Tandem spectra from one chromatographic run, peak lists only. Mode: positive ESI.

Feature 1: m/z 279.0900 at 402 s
Mass	norm. int.
149.113	10
203.189	8
205.074	24
219.187	11
221.229	20
233.178	10
237.227	10
243.186	22
247.083	9
261.165	100

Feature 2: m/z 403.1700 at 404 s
Mass	norm. int.
138.157	10
255.219	10
271.216	11
283.122	21
329.247	27
345.300	9
367.308	20
371.236	19
385.276	100
386.229	48

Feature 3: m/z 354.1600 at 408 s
Mass	norm. int.
222.165	15
280.228	9
294.276	14
295.238	8
296.191	21
318.246	13
322.241	22
335.238	15
336.219	100
337.206	26

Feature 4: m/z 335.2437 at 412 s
Mass	norm. int.
233.074	16
250.075	12
251.133	49
265.188	9
275.176	14
277.166	18
293.244	12
299.260	9
307.258	12
317.216	100

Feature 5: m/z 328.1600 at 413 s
Mass	norm. int.
178.960	25
245.194	45
254.225	12
256.217	31
268.220	14
270.151	20
293.311	17
296.203	24
310.235	88
311.278	100

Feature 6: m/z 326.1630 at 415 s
Mass	norm. int.
243.136	87
252.105	15
280.262	10
281.209	12
284.167	14
291.207	11
294.138	24
308.172	100
309.173	43
311.388	11

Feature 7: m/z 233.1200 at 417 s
Mass	norm. int.
149.067	11
169.133	13
173.137	7
175.113	7
177.164	8
187.107	24
189.180	9
191.118	14
205.146	27
215.115	100

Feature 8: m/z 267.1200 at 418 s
Mass	norm. int.
105.044	12
121.027	42
128.966	10
147.009	16
169.056	17
209.095	14
211.083	10
221.128	11
231.181	15
249.136	100

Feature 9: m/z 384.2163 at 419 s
Mass	norm. int.
283.147	20
313.138	12
324.288	16
326.351	13
339.241	18
348.366	11
349.316	20
352.278	37
366.259	93
367.386	100

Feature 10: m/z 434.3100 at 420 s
Mass	norm. int.
98.984	17
105.070	87
106.073	44
115.076	42
121.065	27
122.068	18
143.070	13
292.202	41
376.260	100
434.316	49

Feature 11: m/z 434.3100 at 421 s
Mass	norm. int.
292.210	11
322.977	7
376.280	30
388.284	20
389.193	100
392.286	14
399.259	5
402.263	7
416.294	22
417.245	25

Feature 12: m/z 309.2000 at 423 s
Mass	norm. int.
195.169	7
235.204	6
239.142	9
249.203	8
251.191	12
263.215	10
273.110	16
277.180	22
281.114	7
291.246	100

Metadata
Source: Homo sapiens
Instrument: LTQ Orbitrap Velos
Treatment: icMERS-CoV infection
Time: 24 h
Method: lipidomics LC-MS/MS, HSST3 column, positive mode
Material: primary lung fibroblasts
Data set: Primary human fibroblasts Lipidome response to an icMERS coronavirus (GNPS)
